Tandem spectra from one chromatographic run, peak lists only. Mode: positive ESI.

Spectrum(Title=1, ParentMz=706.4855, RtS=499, data=[(495.2617, 36), (551.3287, 53), (607.3918, 70), (663.4571, 67), (686.1358, 48), (686.8032, 436), (687.1378, 373), (687.4720, 210), (687.8068, 107), (703.4687, 40), (703.7189, 44), (703.9692, 42), (704.2172, 42), (706.4849, 999)])

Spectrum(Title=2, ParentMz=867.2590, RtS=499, data=[(685.4351, 41), (686.4396, 28), (687.1373, 34), (809.2199, 28), (818.2225, 36), (818.5586, 57), (818.8901, 53), (827.8032, 50), (837.5764, 26), (837.9085, 26), (864.5963, 85), (865.0972, 78), (865.6078, 189), (867.2582, 999)])

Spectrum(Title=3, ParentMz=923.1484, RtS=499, data=[(866.9241, 143), (867.2576, 209), (867.5939, 147), (867.9274, 63), (893.6224, 70), (900.9489, 81), (901.2814, 96), (901.6129, 92), (901.9482, 63), (920.2928, 65), (920.6275, 112), (920.9635, 125), (921.2972, 80), (923.1464, 999)])

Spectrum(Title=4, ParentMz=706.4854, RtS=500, data=[(495.2645, 24), (551.3266, 45), (607.3915, 49), (608.3956, 30), (663.4568, 53), (686.4642, 27), (686.8026, 381), (687.1365, 331), (687.4708, 184), (687.8056, 91), (688.1416, 31), (703.7176, 29), (703.9691, 29), (706.4853, 999)])

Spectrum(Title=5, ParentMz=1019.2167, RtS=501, data=[(175.1060, 17), (901.2869, 25), (901.6125, 16), (901.9531, 15), (964.3150, 21), (964.6523, 32), (964.9943, 31), (965.3231, 19), (989.6918, 17), (990.2007, 20), (998.6823, 17), (999.0046, 17), (1017.7048, 47), (1019.2158, 999)])

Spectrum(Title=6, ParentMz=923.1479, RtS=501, data=[(866.9246, 113), (867.2581, 150), (867.5932, 101), (867.9244, 72), (900.9495, 65), (901.2817, 96), (901.6157, 105), (901.9496, 46), (920.2909, 79), (920.6279, 132), (920.9625, 115), (921.2999, 62), (921.6299, 51), (923.1462, 999)])

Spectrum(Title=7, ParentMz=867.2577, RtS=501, data=[(685.4399, 62), (686.4375, 30), (687.1378, 34), (687.4651, 34), (803.5532, 30), (818.2208, 57), (818.5593, 32), (818.8907, 34), (837.9084, 32), (838.2329, 29), (864.5982, 80), (865.0954, 47), (865.6069, 165), (867.2576, 999)])

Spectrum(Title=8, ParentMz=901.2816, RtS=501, data=[(172.9522, 61), (240.9475, 65), (685.4360, 58), (686.8002, 43), (818.5630, 45), (842.9044, 48), (843.2318, 36), (852.2438, 83), (852.5901, 87), (852.9139, 75), (853.2556, 39), (881.6042, 43), (882.2759, 38), (901.2800, 999)])

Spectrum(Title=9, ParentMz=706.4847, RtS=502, data=[(495.2618, 23), (551.3269, 40), (607.3897, 35), (608.3963, 18), (663.4546, 46), (664.4564, 18), (686.8020, 327), (687.1370, 287), (687.4706, 138), (687.8067, 71), (688.1410, 29), (703.7200, 16), (704.2183, 16), (706.4844, 999)])

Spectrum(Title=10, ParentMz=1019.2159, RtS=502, data=[(99.0430, 11), (186.0985, 15), (900.9457, 12), (901.2731, 16), (901.6087, 12), (934.9675, 14), (935.3005, 20), (935.6410, 15), (964.3231, 13), (964.6555, 27), (964.9943, 19), (998.6719, 12), (1017.7093, 50), (1019.2159, 999)])

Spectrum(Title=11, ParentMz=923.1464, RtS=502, data=[(866.9240, 63), (867.2578, 71), (867.5904, 55), (867.9259, 33), (900.9453, 43), (901.2820, 73), (901.6157, 77), (901.9485, 40), (920.2964, 84), (920.6306, 98), (920.9595, 82), (921.2958, 51), (921.6297, 25), (923.1475, 999)])

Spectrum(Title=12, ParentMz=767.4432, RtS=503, data=[(102.0902, 48), (685.4375, 999), (686.4416, 477), (686.8018, 94), (687.1368, 106), (687.4504, 124), (706.1519, 120), (706.4850, 141), (706.8182, 87), (764.8548, 130), (765.1879, 158), (765.5230, 152), (765.7622, 66), (765.8593, 56)])

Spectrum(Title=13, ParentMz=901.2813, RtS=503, data=[(172.9522, 58), (240.9476, 53), (685.4339, 38), (686.8076, 35), (687.1343, 43), (687.4723, 38), (818.2224, 39), (843.2416, 34), (852.2458, 69), (852.5894, 78), (852.9136, 89), (853.5832, 37), (871.9269, 48), (901.2816, 999)])

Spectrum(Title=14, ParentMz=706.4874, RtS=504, data=[(495.2648, 17), (551.3293, 24), (607.3936, 29), (608.3933, 14), (663.4569, 43), (664.4592, 13), (686.8057, 293), (687.1385, 273), (687.4727, 152), (687.8085, 61), (688.1434, 20), (703.4692, 13), (703.7252, 12), (706.4867, 999)])

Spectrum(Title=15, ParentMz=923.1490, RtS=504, data=[(866.9247, 56), (867.2598, 76), (867.5946, 64), (867.9289, 35), (900.9496, 67), (901.2820, 77), (901.6194, 67), (901.9533, 46), (920.2939, 78), (920.6313, 108), (920.9646, 101), (921.2953, 56), (921.6309, 31), (923.1490, 999)])

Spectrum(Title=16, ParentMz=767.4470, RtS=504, data=[(685.4385, 999), (686.4429, 487), (686.8041, 129), (687.1402, 138), (687.4645, 129), (706.1517, 153), (706.4866, 189), (706.8210, 127), (707.1516, 63), (764.8544, 145), (765.1901, 217), (765.5200, 158), (765.7643, 66), (765.8565, 65)])

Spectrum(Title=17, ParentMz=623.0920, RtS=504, data=[(99.0419, 7), (157.0936, 25), (215.1402, 11), (268.9792, 8), (540.0083, 14), (583.4016, 6), (608.7343, 13), (609.4109, 8), (620.4473, 11), (621.4365, 15), (623.0908, 999)])

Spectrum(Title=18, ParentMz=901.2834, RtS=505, data=[(240.9483, 77), (686.8021, 36), (687.1445, 49), (687.4700, 37), (837.9108, 60), (842.9083, 39), (852.2460, 74), (852.5844, 108), (852.9236, 70), (853.2580, 51), (871.9365, 46), (872.2661, 41), (881.9429, 36), (901.2838, 999)])

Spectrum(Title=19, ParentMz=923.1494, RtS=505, data=[(866.9229, 39), (867.2592, 56), (867.5934, 42), (867.9249, 28), (900.9478, 60), (901.2822, 77), (901.6168, 60), (901.9517, 32), (920.2979, 74), (920.6301, 115), (920.9631, 93), (921.2968, 59), (921.6348, 33), (923.1476, 999)])

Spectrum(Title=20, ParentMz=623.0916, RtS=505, data=[(99.0430, 9), (157.0943, 21), (186.9719, 8), (215.1471, 5), (429.2714, 7), (487.3240, 6), (540.0051, 7), (619.4271, 9), (619.8391, 5), (619.9135, 7), (620.4363, 6), (621.3900, 6), (621.4356, 15), (623.0906, 999)])

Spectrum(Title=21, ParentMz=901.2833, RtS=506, data=[(172.9510, 37), (240.9475, 66), (685.4349, 43), (686.8030, 43), (687.4778, 36), (818.5535, 33), (837.5718, 50), (838.2405, 46), (843.2415, 35), (852.2556, 70), (852.5776, 124), (852.9220, 88), (853.2521, 50), (901.2807, 999)])

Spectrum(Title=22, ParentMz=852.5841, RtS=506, data=[(104.9557, 28), (186.9709, 49), (685.4392, 999), (686.4428, 522), (686.8074, 37), (687.1418, 39), (687.4514, 142), (706.1586, 24), (706.4813, 27), (769.5187, 25), (799.2161, 28), (804.2248, 26), (828.5648, 31), (852.5826, 762)])

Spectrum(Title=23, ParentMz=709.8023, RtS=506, data=[(607.3898, 38), (663.4550, 37), (686.8046, 347), (687.1380, 373), (687.4729, 234), (687.8071, 110), (688.1417, 39), (706.1514, 457), (706.4857, 999), (706.8203, 809), (707.1553, 361), (707.2211, 50), (707.4868, 170), (707.8254, 51)])

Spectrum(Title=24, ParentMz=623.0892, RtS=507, data=[(99.0429, 6), (157.0938, 15), (186.9705, 11), (429.2693, 6), (539.9991, 9), (558.0126, 9), (608.7414, 14), (609.0746, 14), (609.4019, 7), (620.1609, 6), (621.4222, 21), (623.0891, 999)])

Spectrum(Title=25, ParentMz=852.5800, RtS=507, data=[(186.9696, 46), (685.4369, 999), (686.4391, 509), (686.7979, 50), (687.1340, 87), (687.4474, 113), (706.1536, 36), (706.4799, 37), (799.2079, 26), (803.8846, 32), (806.0395, 30), (828.5631, 50), (828.8973, 39), (852.5811, 766)])

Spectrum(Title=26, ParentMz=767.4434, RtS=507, data=[(102.0896, 65), (685.4376, 999), (686.4408, 479), (686.8014, 137), (687.1364, 163), (687.4564, 141), (706.1494, 253), (706.4838, 280), (706.8176, 168), (707.1508, 105), (764.5149, 62), (764.8516, 131), (765.1849, 140), (765.5160, 137)])

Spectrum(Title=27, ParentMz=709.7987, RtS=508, data=[(607.3888, 34), (663.4539, 38), (686.8024, 293), (687.1366, 318), (687.4701, 194), (687.8036, 81), (706.1494, 468), (706.4838, 999), (706.8186, 846), (707.1532, 387), (707.2196, 48), (707.4839, 186), (707.7228, 29), (707.8215, 47)])

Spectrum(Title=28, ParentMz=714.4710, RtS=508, data=[(686.8013, 943), (687.1362, 999), (687.4710, 602), (687.8052, 378), (688.1378, 178), (688.4736, 59), (688.8058, 18), (694.4715, 17), (694.7881, 17), (710.9666, 14), (711.1428, 20), (711.2190, 20), (711.4794, 39), (711.8216, 23)])

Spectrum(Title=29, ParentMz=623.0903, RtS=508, data=[(80.9896, 6), (104.9557, 13), (157.0936, 33), (186.9710, 8), (342.2029, 6), (539.9970, 11), (558.0161, 7), (608.7464, 8), (609.0657, 11), (619.7457, 5), (621.4171, 20), (623.0889, 999)])

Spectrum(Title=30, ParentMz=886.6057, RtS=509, data=[(687.1360, 29), (687.4767, 35), (687.8024, 30), (828.2237, 30), (828.5671, 54), (828.8967, 47), (833.2346, 29), (837.5699, 60), (837.9052, 37), (838.2424, 32), (866.9198, 48), (867.2555, 45), (867.5985, 30), (886.6068, 999)])

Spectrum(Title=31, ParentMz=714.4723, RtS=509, data=[(686.4641, 16), (686.8029, 874), (687.1373, 999), (687.4717, 624), (687.8056, 341), (688.1404, 185), (688.4708, 67), (688.8036, 19), (696.2224, 35), (696.4669, 39), (696.7108, 17), (711.1428, 17), (711.2182, 23), (711.4758, 40)])

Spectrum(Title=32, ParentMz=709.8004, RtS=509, data=[(686.8022, 212), (687.1370, 225), (687.4707, 144), (687.8061, 63), (688.1402, 23), (706.1500, 455), (706.4844, 999), (706.8187, 833), (706.9691, 28), (707.1533, 385), (707.2211, 52), (707.4843, 196), (707.7241, 30), (707.8225, 50)])

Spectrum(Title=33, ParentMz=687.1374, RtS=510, data=[(685.4377, 999), (687.1366, 982)])

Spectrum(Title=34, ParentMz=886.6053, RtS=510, data=[(686.8047, 50), (687.4692, 32), (706.1459, 31), (706.4839, 40), (804.2128, 32), (828.5623, 30), (837.5687, 40), (837.9127, 60), (838.2424, 36), (838.5693, 39), (842.3104, 30), (866.9179, 30), (867.2543, 39), (886.6056, 999)])

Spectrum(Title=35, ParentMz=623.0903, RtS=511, data=[(157.0948, 25), (186.9691, 9), (196.9708, 10), (254.9614, 10), (429.2805, 10), (477.9805, 9), (540.0054, 15), (609.0672, 12), (619.6578, 9), (620.0953, 10), (620.4211, 12), (620.8914, 9), (621.4266, 28), (623.0889, 999)])

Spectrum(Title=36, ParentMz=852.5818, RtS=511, data=[(685.4368, 400), (686.4432, 200), (686.7955, 74), (687.1427, 61), (687.4556, 70), (706.1497, 75), (706.4878, 69), (799.5386, 47), (805.7862, 68), (806.0363, 71), (806.2932, 59), (828.2239, 46), (828.5569, 48), (852.5828, 999)])

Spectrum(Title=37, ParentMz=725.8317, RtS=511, data=[(685.4370, 999), (686.4407, 426), (687.1382, 16), (687.4449, 92), (705.4768, 25), (705.8121, 35), (706.1503, 223), (706.4851, 194), (706.8196, 98), (707.1531, 45), (707.2211, 15), (707.4800, 31), (722.4780, 15), (725.8320, 395)])

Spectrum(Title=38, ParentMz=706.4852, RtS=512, data=[(117.0560, 6), (186.0988, 6), (409.2589, 8), (438.2826, 7), (447.2875, 6), (467.3019, 6), (496.3266, 6), (554.3668, 6), (686.8030, 67), (687.1376, 61), (687.4736, 32), (687.8077, 12), (688.1356, 6), (706.4854, 999)])

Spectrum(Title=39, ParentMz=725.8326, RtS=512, data=[(685.4382, 999), (686.4413, 448), (687.4457, 108), (705.4814, 20), (705.8137, 32), (706.1506, 237), (706.4852, 237), (706.8185, 131), (707.1543, 56), (707.2205, 29), (707.4824, 33), (722.1678, 21), (722.2294, 20), (725.8323, 523)])

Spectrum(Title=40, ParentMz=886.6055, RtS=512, data=[(687.1401, 26), (706.1586, 30), (706.4868, 35), (803.8819, 26), (804.2169, 30), (828.2291, 29), (828.5648, 39), (828.8932, 29), (837.5751, 39), (837.9043, 50), (838.2422, 28), (838.5679, 29), (842.3183, 30), (886.6054, 999)])

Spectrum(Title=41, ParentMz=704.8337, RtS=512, data=[(186.0976, 142), (380.2376, 135), (438.2809, 178), (447.2871, 124), (467.3030, 122), (679.4664, 113), (686.8033, 938), (687.1375, 999), (687.4717, 502), (687.8079, 124), (701.4757, 263), (701.8138, 247), (702.1447, 169), (702.4799, 134)])

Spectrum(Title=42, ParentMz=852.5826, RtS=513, data=[(685.4424, 367), (686.4435, 212), (687.4473, 60), (706.1496, 74), (706.4824, 131), (706.8220, 69), (789.2048, 61), (789.5450, 60), (798.8810, 66), (805.5374, 73), (805.7855, 74), (806.0411, 95), (806.2897, 94), (852.5834, 999)])

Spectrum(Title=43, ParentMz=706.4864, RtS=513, data=[(117.0561, 6), (186.0975, 5), (389.2427, 5), (438.2817, 5), (447.2864, 7), (467.3042, 5), (525.3480, 6), (663.4524, 5), (686.8036, 35), (687.1382, 38), (687.4729, 19), (687.8030, 8), (706.4857, 999)])

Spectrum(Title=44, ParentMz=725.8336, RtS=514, data=[(685.4384, 999), (686.4419, 451), (687.4449, 109), (705.4789, 36), (705.8154, 38), (706.1500, 322), (706.4858, 313), (706.8187, 155), (706.9740, 23), (707.1548, 88), (707.4842, 40), (722.2342, 22), (722.4958, 22), (725.8332, 837)])

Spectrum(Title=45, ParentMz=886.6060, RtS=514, data=[(706.1480, 54), (706.4835, 55), (706.8190, 40), (828.2279, 33), (828.5598, 36), (837.5793, 39), (837.9137, 49), (838.2412, 36), (838.5757, 49), (842.3087, 37), (842.5646, 37), (857.2486, 28), (857.5975, 35), (886.6064, 999)])

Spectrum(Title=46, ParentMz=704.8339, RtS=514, data=[(117.0561, 270), (186.0988, 253), (389.2431, 198), (409.2589, 251), (438.2802, 248), (447.2898, 222), (467.3022, 232), (505.3319, 189), (525.3487, 230), (686.8016, 881), (687.1389, 999), (687.4717, 509), (701.4771, 258), (701.8147, 315)])

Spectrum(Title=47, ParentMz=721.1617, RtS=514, data=[(438.2803, 32), (685.4398, 890), (686.4471, 40), (696.4652, 29), (706.1439, 33), (706.4840, 35), (707.2197, 34), (717.9781, 79), (718.2296, 140), (718.4808, 131), (718.7296, 82), (718.9828, 54), (719.4905, 67), (721.1617, 999)])

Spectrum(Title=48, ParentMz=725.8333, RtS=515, data=[(685.4379, 827), (686.4412, 379), (687.4440, 90), (705.4785, 21), (705.8110, 21), (706.1502, 339), (706.4852, 338), (706.8196, 188), (707.1532, 86), (707.2245, 22), (707.4816, 51), (722.2330, 31), (722.4863, 28), (725.8327, 999)])

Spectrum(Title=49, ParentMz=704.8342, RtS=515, data=[(117.0565, 285), (186.0989, 364), (389.2424, 316), (409.2588, 374), (438.2854, 304), (438.7845, 293), (447.2883, 422), (496.3291, 348), (505.3305, 339), (686.8019, 900), (687.1373, 999), (687.4746, 561), (701.4777, 318), (701.8136, 444)])

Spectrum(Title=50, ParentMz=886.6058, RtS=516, data=[(706.1512, 71), (706.4879, 78), (706.8209, 49), (725.8352, 45), (769.5237, 37), (837.5723, 36), (837.9097, 65), (838.2417, 46), (842.0650, 28), (842.3138, 59), (842.5607, 29), (842.8234, 41), (862.5782, 38), (886.6052, 999)])

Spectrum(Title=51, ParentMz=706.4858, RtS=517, data=[(117.0563, 5), (389.2420, 6), (409.2598, 5), (438.2818, 5), (447.2853, 5), (467.3064, 6), (505.3316, 5), (686.8019, 12), (687.1373, 8), (687.4728, 5), (706.4852, 999)])

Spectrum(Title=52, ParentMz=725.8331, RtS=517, data=[(559.5171, 17), (685.4382, 610), (686.4418, 285), (687.4462, 65), (706.1514, 297), (706.4849, 288), (706.8194, 159), (706.9739, 17), (707.1548, 83), (707.2212, 20), (707.4826, 37), (722.2338, 24), (722.4875, 18), (725.8326, 999)])

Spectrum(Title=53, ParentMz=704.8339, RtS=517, data=[(117.0564, 841), (175.1069, 823), (380.2361, 749), (389.2433, 928), (409.2569, 721), (438.2815, 978), (447.2860, 718), (467.2987, 787), (496.3227, 665), (525.3464, 634), (686.8036, 669), (687.1367, 999), (701.4752, 699), (701.8145, 662)])

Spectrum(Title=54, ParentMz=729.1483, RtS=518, data=[(685.4375, 561), (686.4420, 305), (687.4456, 71), (706.1508, 505), (706.4847, 589), (706.8195, 361), (707.1546, 170), (707.4881, 63), (725.4976, 470), (725.8329, 999), (726.1673, 847), (726.5020, 409), (726.8369, 164), (727.1702, 50)])

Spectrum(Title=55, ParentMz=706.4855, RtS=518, data=[(117.0556, 6), (175.1058, 5), (380.2378, 6), (389.2424, 7), (409.2588, 6), (438.2816, 9), (467.3036, 7), (686.8044, 6), (706.4850, 999)])

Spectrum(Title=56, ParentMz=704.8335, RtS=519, data=[(117.0563, 856), (175.1057, 812), (186.0981, 859), (389.2424, 835), (409.2567, 688), (438.2823, 968), (438.7835, 616), (447.2881, 999), (467.3046, 792), (496.3241, 666), (525.3478, 733), (679.4619, 606), (687.1393, 610), (701.4747, 678)])

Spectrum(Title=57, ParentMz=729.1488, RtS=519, data=[(685.4374, 494), (686.4412, 257), (687.4450, 58), (706.1505, 518), (706.4843, 560), (706.8196, 332), (707.1535, 144), (707.4871, 65), (725.4977, 489), (725.8317, 999), (726.1670, 884), (726.5018, 458), (726.8356, 164), (727.1697, 44)])

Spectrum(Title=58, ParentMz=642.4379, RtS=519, data=[(64.9330, 6), (80.9900, 6), (157.0916, 24), (176.0397, 6), (186.9691, 10), (371.2348, 9), (487.3155, 6), (559.5152, 67), (560.5200, 16), (628.0853, 9), (628.4253, 9), (639.4155, 10), (642.4377, 999)])

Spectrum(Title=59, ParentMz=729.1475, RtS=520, data=[(685.4379, 404), (686.4414, 217), (687.4441, 45), (706.1498, 438), (706.4843, 493), (706.8187, 299), (707.1537, 139), (707.4866, 45), (725.4971, 519), (725.8318, 999), (726.1661, 862), (726.5010, 404), (726.8354, 160), (727.1679, 53)])

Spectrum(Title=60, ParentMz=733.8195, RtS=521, data=[(706.1499, 877), (706.4848, 999), (706.8187, 678), (707.1539, 344), (707.4866, 193), (707.8239, 72), (708.1640, 18), (714.1500, 16), (721.7346, 23), (721.9915, 18), (730.1576, 17), (730.4879, 33), (730.8292, 20), (731.1626, 20)])

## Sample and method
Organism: Paenibacillus
Instrument: impact HD
Time: 96 h
Material: bacterial culture extract
Medium: BHI
Project: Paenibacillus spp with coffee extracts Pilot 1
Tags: Paenibacillus, Coffee
